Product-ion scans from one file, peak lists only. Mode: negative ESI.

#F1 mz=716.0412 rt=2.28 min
n;Peak m/z;rel_int
1;78.9579;100
2;506.9267;76
3;280.8569;64
4;96.9681;46
5;225.0636;43
6;301.0331;34
7;394.8895;32
8;92.9269;31
9;300.9995;27
10;203.0824;23
11;208.1107;20
12;336.8830;19
13;357.2223;18
14;173.2101;17
15;109.0402;17

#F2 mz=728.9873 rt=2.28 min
n;Peak m/z;rel_int
1;78.9578;100
2;96.9682;14
3;529.9423;11
4;158.9229;11
5;134.0457;10
6;346.0537;8
7;272.9581;8
8;280.8569;7
9;339.0774;7
10;92.9269;7
11;381.0926;6
12;408.0125;6
13;300.9995;6
14;225.0636;5
15;301.0387;5
16;461.0497;4
17;128.0346;4

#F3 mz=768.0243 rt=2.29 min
n;Peak m/z;rel_int
1;78.9578;100
2;324.7994;98
3;292.8111;75
4;309.8112;57
5;558.8940;45
6;301.0163;38
7;96.9681;28
8;310.8199;28
9;134.0457;26
10;92.9269;22
11;94.9232;16
12;158.9230;15
13;500.0237;14
14;96.9589;13
15;77.9012;12
16;95.9108;11

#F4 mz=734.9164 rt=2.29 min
n;Peak m/z;rel_int
1;78.9577;100
2;324.7986;58
3;301.0219;57
4;280.8569;53
5;529.9423;42
6;96.9681;39
7;292.8118;38
8;309.8105;37
9;92.9269;35
10;94.9242;26
11;230.0978;22
12;535.8719;22
13;310.8199;21
14;134.0457;20
15;211.7845;17
16;198.0336;17
17;371.2714;16
18;202.8155;15

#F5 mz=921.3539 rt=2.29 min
n;Peak m/z;rel_int
1;78.9577;100
2;128.0346;68
3;301.0275;67
4;92.9269;37
5;323.1834;34
6;154.8829;32
7;96.9681;30
8;339.9976;30
9;91.0377;29

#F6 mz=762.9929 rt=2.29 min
n;Peak m/z;rel_int
1;324.7991;100
2;292.8123;79
3;78.9577;50
4;558.8940;43
5;309.8105;43
6;96.9681;19
7;301.0331;18
8;92.9269;18
9;310.8199;16
10;94.9242;13
11;326.2867;11
12;96.9210;10
13;158.9251;10
14;105.8519;10

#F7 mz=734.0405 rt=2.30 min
n;Peak m/z;rel_int
1;78.9579;100
2;301.0107;80
3;324.7986;73
4;529.9423;69
5;280.8569;62
6;198.0306;39
7;292.8118;35
8;309.8105;32
9;96.9681;27
10;225.0636;25
11;577.6809;23
12;310.8199;23
13;566.0397;21
14;128.0346;20
15;373.0441;19
16;96.9589;19
17;203.0793;19
18;230.0941;19
19;464.4047;18
20;238.9087;18
21;289.2303;16

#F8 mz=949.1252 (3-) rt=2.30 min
n;Peak m/z;rel_int
1;255.1447;100
2;237.1347;84
3;383.2018;47
4;198.0306;45
5;238.0823;44
6;300.9995;41
7;621.7750;35
8;238.1178;34
9;534.2244;33
10;905.4420;33
11;2010.9623;31
12;680.1857;30
13;1720.4369;28
14;2453.6484;27
15;423.8167;26
16;506.3362;25
17;215.6890;24

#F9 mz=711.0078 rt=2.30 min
n;Peak m/z;rel_int
1;78.9578;100
2;506.9116;62
3;280.8619;51
4;92.9269;38
5;96.9681;32
6;301.0051;31
7;301.0387;27
8;198.0306;22
9;134.0457;22
10;577.0107;19
11;348.9816;17
12;96.9589;17
13;394.8895;17
14;488.8010;17
15;311.6983;16
16;107.0593;15

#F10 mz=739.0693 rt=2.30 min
n;Peak m/z;rel_int
1;78.9578;100
2;324.7986;70
3;529.9423;56
4;96.9681;44
5;292.8118;43
6;92.9269;40
7;280.8569;32
8;301.0107;30
9;198.0306;28
10;309.8105;27
11;310.8199;26
12;301.0443;26
13;677.3571;21
14;149.8503;20
15;376.4160;19
16;52.9069;18
17;207.0448;17
18;96.9579;15

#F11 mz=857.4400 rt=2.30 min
n;Peak m/z;rel_int
1;78.9577;100
2;96.9681;60
3;300.9995;56
4;92.9269;44
5;127.0496;40
6;113.0711;31
7;110.1450;28
8;94.9242;27

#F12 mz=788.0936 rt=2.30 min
n;Peak m/z;rel_int
1;78.9578;100
2;96.9681;24
3;92.9269;22
4;158.9230;20
5;301.0275;17
6;198.0336;17
7;300.9995;15
8;225.0636;15
9;96.9589;14
10;134.0457;12
11;211.0025;12
12;94.9232;12

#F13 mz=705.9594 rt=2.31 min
n;Peak m/z;rel_int
1;78.9578;100
2;280.8570;77
3;506.9238;47
4;301.0163;47
5;198.0306;27
6;394.8979;27
7;96.9681;26
8;92.9269;23
9;336.8897;16
10;321.8589;15
11;225.0636;15
12;497.1433;14
13;367.0002;14
14;203.0824;13
15;113.0698;12

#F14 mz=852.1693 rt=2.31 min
n;Peak m/z;rel_int
1;78.9579;100
2;301.0163;28
3;96.9681;23
4;96.9589;16
5;339.0774;13
6;198.0336;13
7;134.0457;12
8;64.9785;11
9;568.6511;11
10;59.9006;10

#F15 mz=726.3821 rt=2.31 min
n;Peak m/z;rel_int
1;78.9580;100
2;96.9681;40
3;198.0306;40
4;88.0394;37
5;301.0275;25
6;92.9269;23
7;94.9242;20
8;200.0291;20
9;298.1551;19
10;300.9939;17
11;349.2897;16
12;282.0328;13

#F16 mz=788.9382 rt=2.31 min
n;Peak m/z;rel_int
1;78.9576;100
2;301.0163;30
3;134.0457;25
4;92.9269;17
5;158.9251;16
6;96.9681;13
7;300.8145;12
8;128.0346;12
9;339.0707;11
10;417.8851;10
11;198.0336;10
12;58.9490;9
13;135.0257;8

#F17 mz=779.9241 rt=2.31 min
n;Peak m/z;rel_int
1;78.9577;100
2;301.0163;54
3;349.8089;46
4;198.0336;39
5;134.0457;38
6;96.9681;38
7;92.9269;36
8;332.8049;26
9;94.9242;26
10;324.7986;25
11;113.0698;20
12;179.9908;20
13;230.8566;20
14;219.8004;19
15;226.7402;18
16;411.6823;18
17;60.0626;18

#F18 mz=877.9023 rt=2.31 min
n;Peak m/z;rel_int
1;301.0051;100
2;78.9577;79
3;309.8164;50
4;92.9269;42
5;324.7986;40
6;128.0346;36
7;96.9681;34
8;328.9477;33
9;521.2753;32
10;69.0548;25

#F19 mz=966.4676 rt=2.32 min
n;Peak m/z;rel_int
1;78.9577;100
2;301.0163;87
3;128.0346;60
4;96.9681;45
5;134.0457;36
6;862.4876;35
7;771.6955;32
8;92.9269;32
9;599.0807;31
10;471.3140;31
11;166.0609;30
12;279.2669;30
13;730.0779;30
14;83.0632;28
15;94.9242;28
16;245.2027;26
17;168.8688;26
18;87.8614;24

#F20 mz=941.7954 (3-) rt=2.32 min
n;Peak m/z;rel_int
1;255.1447;100
2;237.1346;66
3;238.0823;33
4;512.2463;33
5;238.1178;31
6;383.2018;25
7;898.0872;19
8;610.7878;17
9;877.4448;17
10;301.0051;16
11;913.1244;15
12;820.3961;14
13;256.0967;14
14;198.0336;14
15;312.1655;13
16;835.4067;13
17;210.0875;12
18;891.7643;12
19;1448.6129;12
20;569.2629;11
21;336.1805;11
22;194.1283;11

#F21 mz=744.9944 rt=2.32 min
n;Peak m/z;rel_int
1;78.9576;100
2;292.8118;44
3;324.7986;42
4;96.9681;32
5;300.9995;30
6;301.0387;25
7;134.0457;23
8;92.9269;22
9;96.9589;22
10;309.8164;16
11;310.8199;16
12;280.8619;15
13;669.9432;14
14;198.0336;13
15;94.9242;13

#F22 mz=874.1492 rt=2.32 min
n;Peak m/z;rel_int
1;78.9577;100
2;301.0163;80
3;96.9681;48
4;134.0457;45
5;92.9269;36
6;374.9620;23
7;198.0336;23
8;408.9520;21
9;670.4647;21
10;144.8473;20
11;94.9242;20
12;65.8974;18
13;282.2007;18

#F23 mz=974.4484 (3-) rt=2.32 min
n;Peak m/z;rel_int
1;301.0163;100
2;419.1996;44
3;439.1903;42
4;2778.9756;27
5;907.1114;27
6;412.3647;26
7;476.2627;25
8;211.3913;24

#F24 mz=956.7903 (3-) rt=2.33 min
n;Peak m/z;rel_int
1;301.0275;100
2;255.1447;72
3;198.0306;49
4;422.1172;45
5;1099.9771;39
6;680.1667;35
7;248.9170;35
8;357.0918;34
9;843.3691;34
10;230.0491;31

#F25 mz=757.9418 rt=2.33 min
n;Peak m/z;rel_int
1;324.7980;100
2;292.8109;70
3;309.8100;54
4;78.9576;42
5;558.8939;37
6;310.8199;35
7;301.0219;16
8;198.0336;16
9;92.9269;11
10;134.0457;10
11;96.9681;9
12;128.0346;9
13;94.9242;7
14;150.0178;7
15;737.0524;6
16;554.2704;6
17;255.9912;6
18;261.7635;6
19;264.8318;6
20;293.2750;6
21;463.3967;6
22;231.9373;6

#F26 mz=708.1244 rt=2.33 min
n;Peak m/z;rel_int
1;78.9578;100
2;198.0306;22
3;301.0163;21
4;506.9116;18
5;96.9681;17
6;280.8569;12
7;134.0457;10
8;339.0774;9
9;92.9269;9
10;708.1171;8
11;158.9230;7
12;94.9242;7
13;653.2653;6
14;255.9912;6
15;203.0824;6
16;500.3719;5
17;510.9171;5
18;673.7004;5
19;143.0434;5
20;110.0235;5
21;68.0886;5
22;65.8928;5

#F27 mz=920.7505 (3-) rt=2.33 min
n;Peak m/z;rel_int
1;377.1460;100
2;535.1796;66
3;335.0977;54
4;891.3438;53
5;359.1361;41
6;903.3397;39
7;332.0891;34
8;721.2640;33
9;198.0306;28
10;565.1877;26
11;255.9912;21
12;562.2280;21
13;570.2557;19
14;301.0051;17
15;341.1175;16
16;873.3297;15
17;355.1583;14
18;499.1485;14
19;301.0387;14
20;198.0875;12
21;338.1277;12
22;353.1050;12

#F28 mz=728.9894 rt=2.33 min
n;Peak m/z;rel_int
1;78.9577;100
2;96.9682;13
3;158.9248;13
4;339.0761;9
5;134.0456;8
6;381.0908;7
7;272.9568;7
8;408.0104;6
9;346.0531;6
10;529.9381;5
11;280.8619;5
12;461.0588;4
13;208.0366;3

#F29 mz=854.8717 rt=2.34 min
n;Peak m/z;rel_int
1;78.9575;100
2;301.0219;72
3;96.9681;40
4;92.9269;37
5;309.8164;32
6;128.0346;26
7;168.0262;25
8;622.6081;24
9;157.9723;23
10;170.0577;23
11;255.2278;23

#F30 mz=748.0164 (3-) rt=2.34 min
n;Peak m/z;rel_int
1;529.9447;100
2;198.0301;93
3;301.0275;62
4;631.8832;55
5;649.9085;53
6;628.0471;38
7;401.9928;36
8;280.0351;30
9;282.0379;29
10;1690.8700;27
11;346.0537;25
12;240.9273;25
13;200.0291;23
14;549.8978;22
15;312.9485;22
16;158.9251;22
17;1273.6450;22
18;322.8468;21
19;183.3528;21
20;634.8950;21
21;312.5448;20

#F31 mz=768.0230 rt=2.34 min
n;Peak m/z;rel_int
1;78.9579;100
2;324.8011;41
3;292.8118;31
4;96.9681;28
5;301.0275;26
6;309.8105;24
7;558.8940;24
8;134.0457;22
9;158.9251;21
10;92.9269;19
11;310.8258;13
12;198.0306;12
13;553.5707;11
14;137.0406;11
15;452.9327;10
16;111.0188;9
17;259.7249;9
18;96.9589;8
19;77.9314;7

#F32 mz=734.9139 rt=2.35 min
n;Peak m/z;rel_int
1;324.7992;100
2;292.8108;70
3;78.9577;61
4;309.8102;51
5;535.8719;36
6;310.8199;34
7;301.0275;33
8;96.9681;27
9;92.9269;24
10;96.9589;21
11;529.9423;21
12;198.0306;16
13;158.9230;13
14;241.1643;12
15;247.0223;10

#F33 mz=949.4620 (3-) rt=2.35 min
n;Peak m/z;rel_int
1;708.1171;100
2;301.0163;70
3;237.1347;47
4;255.1447;39
5;569.9489;37
6;198.0306;36
7;591.2405;31
8;269.5198;30
9;280.8569;28
10;473.8063;26
11;1043.7925;26

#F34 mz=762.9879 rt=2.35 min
n;Peak m/z;rel_int
1;78.9579;100
2;324.7986;51
3;198.0306;36
4;301.0275;36
5;96.9681;31
6;292.8118;30
7;309.8164;25
8;558.8940;19
9;251.0940;16
10;260.2199;16
11;200.0291;15
12;310.8199;13
13;95.9612;13

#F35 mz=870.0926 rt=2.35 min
n;Peak m/z;rel_int
1;78.9579;100
2;96.9681;35
3;301.0387;33
4;300.9995;28
5;198.0336;18
6;134.0457;16
7;96.9589;16
8;83.0730;15

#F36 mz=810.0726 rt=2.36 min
n;Peak m/z;rel_int
1;78.9578;100
2;301.0163;35
3;96.9681;18
4;134.0457;15
5;154.0606;15
6;170.7909;13
7;158.9251;12
8;92.9269;11
9;121.8683;11
10;310.0390;11
11;61.9793;10
12;73.0239;9

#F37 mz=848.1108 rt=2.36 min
n;Peak m/z;rel_int
1;78.9576;100
2;301.0107;54
3;96.9681;41
4;134.0457;20
5;92.9269;18
6;151.0388;18
7;248.2901;17

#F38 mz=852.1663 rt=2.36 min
n;Peak m/z;rel_int
1;78.9576;100
2;96.9681;25
3;301.0163;21
4;339.0774;17
5;708.1171;13
6;92.9269;9
7;312.9485;9
8;387.0885;8
9;134.0457;7
10;536.5517;7
11;230.0641;7
12;67.9760;6

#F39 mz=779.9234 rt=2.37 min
n;Peak m/z;rel_int
1;78.9577;100
2;301.0051;56
3;96.9681;41
4;116.9270;28
5;349.8019;27
6;134.0457;26
7;324.7986;26
8;92.9269;25
9;332.8049;23
10;420.9557;22

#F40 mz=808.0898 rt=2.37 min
n;Peak m/z;rel_int
1;78.9578;100
2;301.0219;49
3;96.9681;37
4;134.0457;21
5;158.9230;16
6;211.9136;13
7;94.9242;13
8;165.0979;12
9;96.9599;12
10;95.8977;12

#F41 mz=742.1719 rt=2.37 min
n;Peak m/z;rel_int
1;78.9578;100
2;158.9251;21
3;96.9681;21
4;301.0051;16
5;134.0457;14
6;94.9242;10
7;272.9533;9
8;92.9269;9
9;419.5038;8
10;408.0125;8
11;652.4952;7
12;102.0878;7
13;96.9589;7

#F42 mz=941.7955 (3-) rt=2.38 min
n;Peak m/z;rel_int
1;913.3284;100
2;535.1821;89
3;943.3269;60
4;557.1534;55
5;255.1447;51
6;335.0979;49
7;377.1462;42
8;301.0331;35
9;238.0823;33
10;237.1347;32
11;359.1288;29
12;383.2018;26
13;499.1486;25
14;565.1877;21
15;512.2587;20
16;238.1178;19
17;2630.3110;18
18;562.2136;17
19;650.9948;16
20;374.1371;15
21;898.9256;15
22;473.1537;13

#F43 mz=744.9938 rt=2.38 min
n;Peak m/z;rel_int
1;78.9578;100
2;301.0275;48
3;324.7986;45
4;535.8719;29
5;96.9681;28
6;310.8199;27
7;128.0346;27
8;309.8105;22
9;94.9242;21
10;158.9251;17
11;391.1591;15
12;134.0457;15
13;67.0111;14
14;408.2426;13
15;656.6302;13
16;224.9730;13

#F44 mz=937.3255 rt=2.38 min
n;Peak m/z;rel_int
1;301.0275;100
2;128.0346;85
3;78.9577;69
4;96.9681;47
5;481.5392;26
6;96.9589;24
7;217.1347;23

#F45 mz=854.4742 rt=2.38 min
n;Peak m/z;rel_int
1;78.9577;100
2;301.0163;69
3;96.9681;56
4;128.0346;36
5;309.8164;30
6;210.9170;26
7;781.2418;25
8;155.8371;25
9;65.8969;25
10;116.9270;24
11;96.9589;22
12;64.0518;20

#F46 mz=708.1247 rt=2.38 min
n;Peak m/z;rel_int
1;78.9579;100
2;96.9681;26
3;301.0163;17
4;339.0774;13
5;92.9269;13
6;134.0457;13
7;96.9579;9
8;280.8569;9
9;312.9485;7
10;212.9640;7
11;129.0547;7
12;522.7606;7
13;192.8799;6
14;150.8994;6
15;352.3796;6

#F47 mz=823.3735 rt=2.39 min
n;Peak m/z;rel_int
1;78.9585;100
2;300.9995;52
3;96.9691;45
4;92.9269;34
5;675.1105;33
6;528.3481;29
7;239.1626;28
8;154.0606;27
9;229.0932;27
10;86.9787;27

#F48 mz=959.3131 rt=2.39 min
n;Peak m/z;rel_int
1;301.0051;100
2;78.9577;87
3;128.0346;77
4;96.9681;67
5;158.1216;40
6;166.0609;38
7;246.8141;35
8;127.0496;33

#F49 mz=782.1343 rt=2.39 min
n;Peak m/z;rel_int
1;78.9576;100
2;96.9690;51
3;301.0163;29
4;241.0719;21
5;158.9251;20
6;128.0346;17
7;92.9269;11
8;63.0618;10
9;614.8593;10
10;657.6972;9
11;751.5919;9

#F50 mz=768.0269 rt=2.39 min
n;Peak m/z;rel_int
1;78.9577;100
2;324.7985;43
3;96.9681;29
4;158.9251;26
5;309.8105;25
6;301.0051;24
7;292.8118;23
8;134.0457;21
9;128.0346;16
10;301.0387;14
11;558.9081;13
12;123.9676;11
13;695.1295;11
14;230.2703;10
15;64.0821;10

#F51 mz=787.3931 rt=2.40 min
n;Peak m/z;rel_int
1;78.9577;100
2;158.9251;23
3;301.0331;19
4;96.9681;18
5;229.0932;18
6;92.9269;13
7;134.0457;8
8;251.2906;8
9;94.9242;8
10;145.0965;8
11;758.2274;7
12;408.0037;7
13;429.9901;7
14;338.8496;7
15;197.8512;7
16;249.8641;7
17;710.1036;7
18;73.0641;6
19;61.9295;6

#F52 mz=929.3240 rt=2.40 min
n;Peak m/z;rel_int
1;301.0219;100
2;128.0346;92
3;78.9577;91
4;96.9681;56
5;92.9269;38
6;82.9706;30

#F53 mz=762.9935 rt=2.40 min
n;Peak m/z;rel_int
1;78.9573;100
2;324.7986;56
3;301.0275;48
4;292.8118;37
5;300.9939;29
6;96.9681;27
7;92.9269;23
8;309.8164;20
9;144.8978;17
10;331.8488;17
11;259.1104;17
12;561.8275;17
13;550.7710;16
14;108.1087;16
15;228.1358;16
16;278.0684;16
17;103.8499;15

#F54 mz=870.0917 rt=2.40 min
n;Peak m/z;rel_int
1;78.9577;100
2;301.0275;34
3;96.9681;31
4;339.0774;17
5;476.4078;15
6;128.0346;15
7;457.9200;14
8;300.9939;13
9;124.9469;12

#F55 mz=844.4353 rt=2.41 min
n;Peak m/z;rel_int
1;78.9577;100
2;301.0331;54
3;96.9681;40
4;92.9269;35
5;158.9230;34
6;767.9351;32
7;238.8611;31
8;428.4341;28
9;167.1273;25
10;193.8353;25
11;151.9174;24

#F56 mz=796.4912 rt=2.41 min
n;Peak m/z;rel_int
1;78.9578;100
2;301.0387;62
3;96.9681;48
4;338.1745;36
5;145.0965;29
6;141.0155;29
7;208.8832;27
8;238.9087;26
9;374.4637;26
10;106.9357;19

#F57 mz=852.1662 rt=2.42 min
n;Peak m/z;rel_int
1;78.9578;100
2;96.9681;25
3;301.0331;20
4;158.9251;13
5;708.1171;12
6;306.0862;11
7;134.0457;10
8;96.9589;10
9;542.2404;10
10;380.8611;9
11;97.0235;9
12;350.0408;9
13;79.0029;9
14;92.9269;9
15;363.0623;9

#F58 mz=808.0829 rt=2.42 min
n;Peak m/z;rel_int
1;78.9577;100
2;301.0163;40
3;134.0457;27
4;96.9681;24
5;128.0346;16
6;524.7680;14
7;78.9623;14
8;178.8941;12
9;268.0768;11
10;339.0774;11
11;198.9191;11
12;531.6226;10
13;105.8495;10
14;134.9752;10
15;97.8838;10
16;59.9788;9

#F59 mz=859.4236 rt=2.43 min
n;Peak m/z;rel_int
1;301.0163;100
2;78.9577;95
3;96.9681;70
4;322.7223;49
5;507.9546;48
6;262.7208;46
7;174.9856;41
8;167.0230;41
9;149.0285;40

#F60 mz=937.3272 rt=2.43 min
n;Peak m/z;rel_int
1;128.0346;100
2;301.0051;97
3;78.9577;48
4;96.9681;42
5;368.2867;33
6;481.5732;30
7;757.4659;29
8;192.1916;28
9;94.9242;28
10;92.9269;26

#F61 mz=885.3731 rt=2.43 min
n;Peak m/z;rel_int
1;78.9577;100
2;301.0219;91
3;497.2743;42
4;96.9589;38
5;96.9681;38
6;789.2972;37
7;229.0932;34
8;79.9369;32
9;200.7630;31
10;295.8090;30
11;555.2101;30
12;334.2894;29

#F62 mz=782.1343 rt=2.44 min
n;Peak m/z;rel_int
1;78.9577;100
2;96.9681;63
3;241.0718;38
4;158.9249;21
5;301.0219;11
6;134.0457;10
7;337.0956;9
8;346.0537;7
9;192.9893;7
10;128.0331;5
11;176.9350;5
12;272.9581;4
13;198.0665;4
14;134.9836;3
15;408.0037;3

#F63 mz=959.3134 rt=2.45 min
n;Peak m/z;rel_int
1;301.0219;100
2;78.9577;83
3;96.9681;60
4;128.0346;33
5;76.0511;31
6;604.4369;30
7;108.0267;28

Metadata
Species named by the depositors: Rattus norvegicus
Acquired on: Thermo Q Exactive HF-X Orbitrap
Method: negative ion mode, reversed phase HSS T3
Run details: material: Rat H9C2 cell line; chromatography: Reversed phase; ACQUITY UPLC HSS T3 (100 x 2.1mm,1.8um)
Title: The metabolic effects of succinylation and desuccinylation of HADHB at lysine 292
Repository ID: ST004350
